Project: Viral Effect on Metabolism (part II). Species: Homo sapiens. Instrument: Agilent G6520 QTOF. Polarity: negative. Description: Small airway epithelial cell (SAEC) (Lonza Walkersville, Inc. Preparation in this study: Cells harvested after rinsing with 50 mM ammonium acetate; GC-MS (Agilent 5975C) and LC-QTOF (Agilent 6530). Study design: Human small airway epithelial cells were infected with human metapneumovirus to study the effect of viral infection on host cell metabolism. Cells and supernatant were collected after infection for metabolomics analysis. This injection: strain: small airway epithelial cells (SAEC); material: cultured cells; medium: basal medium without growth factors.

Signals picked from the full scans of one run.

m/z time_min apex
351.093 11.15 1.9e3
278.924 11.15 1.6e3
475.297 11.17 2.2e3
235.180 11.17 1.8e3
357.219 11.19 3.1e3
214.940 11.20 3.6e3
387.040 11.20 1.6e3
244.907 11.24 2.7e3
488.277 11.24 2.0e3
174.988 11.24 1.6e3
99.007 11.25 2.7e3
267.144 11.27 3.0e3
262.074 11.27 1.9e3
516.292 11.27 1.7e3
238.905 11.27 1.6e3
291.098 11.29 3.0e3
302.947 11.29 2.5e3
460.299 11.29 2.1e3
309.097 11.30 1.7e3
263.057 11.32 2.5e3
286.915 11.32 2.4e3
418.253 11.32 2.1e3
474.265 11.32 2.0e3
365.104 11.32 1.8e3
420.249 11.32 1.6e3
262.955 11.34 4.9e3
220.944 11.34 2.9e3
248.048 11.34 2.0e3
537.339 11.34 2.0e3
194.983 11.34 1.7e3
318.149 11.35 1.8e3
296.941 11.37 1.7e3
210.916 11.37 1.6e3
180.955 11.39 2.4e3
394.976 11.39 1.9e3
205.055 11.40 3.4e3
472.252 11.40 2.4e3
263.104 11.40 2.0e3
337.227 11.40 2.0e3
489.288 11.42 3.8e3
171.103 11.42 1.9e3
309.088 11.42 1.6e3
326.852 11.44 2.4e3
165.022 11.44 1.8e3
292.912 11.44 1.6e3
1030.013 11.45 2.0e3
377.189 11.45 1.7e3
221.030 11.47 3.6e3
132.014 11.47 2.4e3
468.273 11.47 1.8e3
195.044 11.47 1.6e3
377.195 11.47 1.5e3
220.067 11.49 3.1e3
460.307 11.49 2.0e3
318.920 11.49 1.7e3
430.974 11.49 1.7e3
505.270 11.49 1.6e3
344.981 11.50 2.8e3
501.279 11.50 1.7e3
235.109 11.50 1.6e3
287.224 11.52 2.4e3
488.275 11.52 2.3e3
261.127 11.54 2.5e3
278.928 11.54 2.4e3
360.932 11.54 2.2e3
446.261 11.54 1.6e3
278.984 11.54 1.6e3
235.045 11.55 2.8e3
248.051 11.55 1.8e3
305.038 11.57 3.2e3
260.882 11.57 1.8e3
311.176 11.59 1.8e3
267.147 11.60 3.3e3
220.889 11.62 3.7e3
336.966 11.62 1.6e3
267.146 11.64 3.5e3
344.967 11.64 3.0e3
271.027 11.64 2.0e3
195.048 11.64 1.8e3
497.279 11.64 1.8e3
366.242 11.64 1.6e3
254.959 11.65 4.7e3
330.982 11.65 2.9e3
557.316 11.65 1.6e3
94.982 11.67 3.7e3
347.215 11.67 2.2e3
292.914 11.67 1.9e3
165.025 11.67 1.6e3
415.274 11.69 1.6e3
498.270 11.69 1.6e3
494.301 11.70 2.8e3
351.096 11.70 1.9e3
448.269 11.72 2.6e3
418.257 11.72 2.4e3
476.318 11.72 2.1e3
325.194 11.72 1.9e3
194.985 11.72 1.7e3
263.034 11.74 2.2e3
365.110 11.74 2.1e3
360.933 11.74 1.6e3
143.022 11.75 1.8e3
137.034 11.75 1.6e3
174.991 11.77 2.3e3
263.044 11.77 2.2e3
468.278 11.77 2.0e3
495.284 11.77 1.7e3
194.983 11.80 1.7e3
539.314 11.80 1.6e3
446.255 11.85 1.8e3
323.206 11.85 1.8e3
232.926 11.87 2.4e3
235.182 11.87 2.1e3
505.277 11.87 2.1e3
504.271 11.87 1.6e3
473.280 11.89 3.1e3
287.230 11.89 2.1e3
195.050 11.89 1.9e3
276.052 11.89 1.7e3
497.276 11.90 2.1e3
373.207 11.90 2.0e3
178.984 11.90 1.9e3
192.958 11.94 3.5e3
174.992 11.94 2.8e3
392.242 11.94 1.6e3
325.027 11.95 2.2e3
365.112 11.97 1.8e3
417.270 11.99 3.0e3
529.286 11.99 2.9e3
261.128 11.99 2.8e3
273.022 11.99 2.8e3
420.253 11.99 1.7e3
664.360 11.99 1.6e3
120.035 12.00 3.0e3
471.264 12.00 2.3e3
210.916 12.00 2.2e3
450.300 12.00 1.8e3
449.166 12.00 1.7e3
537.337 12.02 2.4e3
263.105 12.02 1.9e3
352.938 12.02 1.8e3
499.277 12.02 1.7e3
600.374 12.02 1.6e3
174.060 12.04 3.3e3
460.298 12.04 2.4e3
347.211 12.04 2.1e3
495.290 12.04 2.0e3
441.290 12.04 1.7e3
462.281 12.05 2.2e3
292.915 12.05 1.6e3
394.976 12.07 1.9e3
462.275 12.07 1.8e3
171.104 12.07 1.8e3
418.253 12.09 2.6e3
591.330 12.09 2.2e3
178.985 12.09 2.0e3
194.058 12.09 1.9e3
202.055 12.10 4.7e3
194.942 12.10 3.8e3
474.265 12.10 2.3e3
465.330 12.10 2.3e3
287.232 12.10 2.0e3
133.001 12.10 1.8e3
271.085 12.12 4.5e3
391.247 12.12 2.5e3
330.982 12.12 2.5e3
662.369 12.12 2.0e3
565.317 12.12 1.6e3
365.233 12.14 3.0e3
471.268 12.14 2.6e3
485.298 12.14 1.6e3
542.307 12.14 1.6e3
245.044 12.15 3.6e3
262.075 12.15 2.3e3
624.403 12.15 2.0e3
323.210 12.15 1.6e3
359.200 12.15 1.6e3
352.865 12.15 1.6e3
497.283 12.17 2.5e3
486.250 12.17 1.8e3
136.938 12.19 4.7e3
220.067 12.19 3.4e3
491.285 12.19 1.9e3
532.299 12.19 1.8e3
502.344 12.19 1.6e3
292.911 12.19 1.6e3
275.054 12.19 1.6e3
663.366 12.20 3.0e3
516.289 12.20 2.8e3
271.030 12.20 2.7e3
661.369 12.20 2.5e3
501.271 12.20 2.0e3
311.176 12.20 1.6e3
321.210 12.22 3.2e3
347.216 12.22 2.1e3
491.277 12.22 1.8e3
582.369 12.24 4.0e3
472.255 12.24 3.2e3
205.055 12.24 2.8e3
275.105 12.24 2.7e3
460.298 12.24 2.7e3
